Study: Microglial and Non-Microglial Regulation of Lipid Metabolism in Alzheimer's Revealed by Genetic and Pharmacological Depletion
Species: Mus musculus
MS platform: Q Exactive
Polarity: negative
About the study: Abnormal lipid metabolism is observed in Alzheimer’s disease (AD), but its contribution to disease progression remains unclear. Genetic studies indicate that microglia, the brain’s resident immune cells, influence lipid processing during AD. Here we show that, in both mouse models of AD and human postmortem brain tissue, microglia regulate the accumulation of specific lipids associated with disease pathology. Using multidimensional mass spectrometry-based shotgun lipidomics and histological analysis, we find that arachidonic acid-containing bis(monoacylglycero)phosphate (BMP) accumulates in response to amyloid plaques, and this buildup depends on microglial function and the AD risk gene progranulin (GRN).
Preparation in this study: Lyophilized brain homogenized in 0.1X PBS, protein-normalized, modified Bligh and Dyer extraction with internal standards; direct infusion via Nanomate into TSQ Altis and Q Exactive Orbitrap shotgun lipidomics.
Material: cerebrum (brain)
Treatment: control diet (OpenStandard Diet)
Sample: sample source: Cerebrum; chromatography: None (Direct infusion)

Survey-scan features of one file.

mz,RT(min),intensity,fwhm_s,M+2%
655.949,1.39,3.7e4,17,-
727.443,1.39,3.5e4,19,-
634.959,1.39,3.3e4,17,-
718.440,1.39,3.2e4,20,-
653.961,1.39,3.0e4,18,-
975.418,1.39,3.0e4,20,-
641.445,1.39,2.7e4,13,-
927.887,1.39,2.5e4,13,-
651.442,1.39,2.5e4,8,-
919.835,1.39,2.5e4,11,-
701.439,1.39,2.2e4,15,-
804.953,1.39,2.0e4,3,-
907.924,1.40,4.9e4,15,-
734.954,1.40,4.2e4,18,-
794.948,1.40,2.6e4,15,-
786.945,1.40,2.2e4,12,-
603.250,1.40,2.1e4,12,-
573.310,1.40,2.0e4,16,-
624.445,1.41,9.0e4,14,-
791.936,1.41,6.6e4,9,-
724.430,1.41,5.1e4,7,-
936.937,1.41,4.9e4,24,-
916.920,1.41,3.3e4,9,-
602.969,1.41,3.2e4,21,-
748.473,1.41,2.6e4,15,-
966.914,1.41,2.4e4,10,-
727.373,1.41,2.0e4,17,-
604.965,1.41,1.8e4,3,-
673.391,1.41,1.7e4,3,-
567.443,1.42,5.7e4,17,-
575.281,1.42,2.8e4,17,-
634.335,1.42,2.0e4,10,-
729.405,1.42,1.8e4,3,-
784.950,1.42,1.8e4,14,-
552.973,1.42,1.7e4,4,-
773.529,1.43,2.6e4,14,-
728.558,1.43,2.5e4,16,-
863.655,1.43,2.4e4,15,-
582.435,1.43,2.2e4,8,-
866.921,1.43,1.9e4,5,-
802.513,1.44,3.7e4,17,-
896.979,1.44,2.9e4,15,-
795.441,1.44,2.8e4,14,-
976.781,1.44,2.5e4,14,-
754.573,1.44,1.8e4,9,-
798.482,1.44,1.8e4,13,-
701.943,1.44,1.6e4,4,-
595.271,1.45,3.0e4,15,-
740.382,1.45,2.6e4,13,-
724.448,1.45,2.6e4,12,-
777.901,1.45,2.1e4,6,-
821.537,1.45,2.1e4,12,-
848.634,1.45,2.1e4,14,-
765.308,1.45,2.1e4,8,-
579.259,1.45,2.1e4,17,-
792.439,1.45,2.1e4,5,-
682.475,1.45,1.9e4,8,-
551.246,1.45,1.9e4,14,-
723.515,1.45,1.8e4,14,-
586.494,1.45,1.8e4,11,-
556.315,1.45,1.8e4,12,-
842.525,1.45,1.7e4,5,-
619.413,1.45,1.6e4,12,-
565.437,1.46,9.4e5,18,34
597.427,1.46,1.2e5,18,37
577.261,1.46,7.6e4,20,-
834.620,1.46,5.8e4,20,-
765.565,1.46,5.7e4,16,-
708.943,1.46,4.4e4,4,-
639.297,1.46,3.9e4,17,-
649.385,1.46,2.8e4,12,-
906.632,1.46,2.7e4,10,-
593.285,1.46,2.4e4,15,-
827.516,1.46,2.3e4,15,-
878.600,1.46,2.3e4,10,-
794.566,1.46,1.9e4,10,-
612.097,1.46,1.8e4,10,-
709.340,1.46,1.6e4,14,-
581.432,1.46,3.9e4,17,-
659.548,1.46,2.3e4,12,-
845.563,1.46,2.0e4,14,-
820.560,1.46,2.0e4,17,-
584.962,1.46,1.9e4,16,-
580.279,1.46,1.8e4,5,-
765.524,1.46,1.7e4,6,-
720.953,1.47,2.1e4,10,-
894.942,1.47,1.6e4,9,-
666.342,1.48,2.0e4,15,-
552.973,1.49,2.3e4,7,-
841.531,1.49,2.3e4,16,-
868.560,1.49,1.7e4,8,-
745.903,1.49,1.6e4,9,-
844.640,1.50,5.8e4,17,-
817.532,1.50,2.8e4,14,-
716.520,1.50,2.5e4,11,-
788.520,1.50,2.0e4,8,-
661.905,1.50,2.0e4,4,-
824.571,1.50,2.0e4,12,-
936.838,1.50,1.8e4,8,-
646.435,1.50,1.6e4,6,-
724.430,1.51,3.7e4,4,-
861.639,1.51,2.7e4,17,-
792.543,1.51,2.3e4,14,-
625.318,1.51,1.8e4,12,-
621.287,1.52,5.2e4,17,-
665.314,1.52,3.5e4,16,-
581.291,1.52,2.9e4,20,-
749.478,1.52,2.4e4,12,-
852.936,1.52,2.0e4,12,-
581.380,1.52,2.0e4,9,-
553.184,1.52,1.5e4,4,-
710.430,1.53,1.6e5,15,-
823.579,1.53,3.1e4,16,-
928.889,1.53,2.1e4,4,-
766.513,1.53,1.8e4,5,-
777.561,1.53,1.6e4,6,-
635.339,1.53,1.6e4,5,-
683.324,1.53,1.6e4,11,-
793.505,1.53,1.5e4,5,-
766.567,1.53,2.5e4,14,-
771.529,1.53,2.2e4,14,-
652.965,1.53,1.5e4,10,-
842.524,1.53,1.5e4,6,-
659.448,1.54,1.8e4,4,-
726.438,1.75,3.6e4,7,-
941.917,1.75,3.5e4,6,-
584.949,1.75,3.0e4,5,-
676.440,1.75,3.0e4,7,-
608.451,1.75,2.5e4,4,-
958.918,1.76,7.6e4,7,-
624.445,1.76,5.1e4,4,-
581.432,1.76,3.4e4,6,-
572.306,1.76,2.7e4,7,-
859.427,1.76,2.5e4,8,-
909.423,1.76,2.5e4,6,-
710.444,1.76,2.4e4,5,-
756.934,1.76,2.4e4,5,-
959.420,1.76,2.4e4,5,-
791.936,1.76,2.3e4,3,-
974.913,1.76,2.0e4,4,-
609.453,1.76,2.0e4,3,-
724.430,1.76,1.7e4,3,-
650.940,1.76,1.6e4,5,-
842.930,1.77,8.2e4,6,-
643.445,1.77,4.9e4,6,-
809.934,1.77,4.6e4,5,-
560.453,1.77,4.3e4,6,-
991.914,1.77,3.7e4,6,-
934.940,1.77,3.4e4,4,-
660.446,1.77,3.4e4,7,-
826.431,1.77,3.2e4,6,-
968.942,1.77,3.1e4,4,-
592.456,1.77,3.0e4,3,-
868.948,1.77,2.6e4,4,-
843.432,1.77,2.5e4,5,-
575.954,1.77,2.4e4,6,-
717.938,1.77,2.4e4,5,-
956.920,1.77,2.2e4,6,-
893.426,1.77,2.2e4,4,-
924.921,1.77,2.0e4,5,-
658.938,1.77,1.9e4,6,-
942.419,1.77,1.9e4,5,-
595.913,1.77,1.7e4,5,-
780.948,1.77,1.7e4,5,-
810.436,1.77,1.6e4,5,-
599.423,1.78,2.8e4,8,-
760.439,1.78,2.2e4,4,-
744.479,1.79,1.8e4,8,-
792.543,1.79,1.7e4,7,-
569.440,1.79,1.7e4,9,-
791.935,1.82,1.7e4,3,-
624.445,1.94,4.4e4,8,-
691.943,1.94,2.9e4,14,-
592.456,1.94,2.8e4,6,-
608.451,1.94,2.6e4,6,-
893.426,1.94,1.7e4,4,-
868.948,1.95,3.3e4,6,-
941.917,1.95,3.1e4,9,-
726.438,1.95,2.9e4,7,-
934.940,1.95,2.9e4,6,-
891.922,1.95,2.8e4,9,-
634.946,1.95,1.9e4,7,-
791.935,1.95,1.7e4,3,-
958.918,1.96,7.3e4,8,-
641.946,1.96,3.2e4,7,-
599.423,1.96,2.8e4,14,-
708.935,1.96,2.6e4,12,-
584.949,1.96,2.6e4,8,-
859.426,1.96,2.4e4,7,-
567.948,1.96,2.3e4,7,-
768.954,1.96,2.2e4,7,-
717.938,1.96,2.0e4,7,-
810.942,1.96,1.8e4,14,-
756.934,1.96,1.8e4,12,-
609.453,1.96,1.7e4,8,-
740.424,1.98,2.4e4,6,-
791.934,1.98,1.9e4,2,-
658.948,2.01,1.9e4,7,-
810.542,2.01,1.6e4,6,-
776.558,2.01,1.6e4,30,-
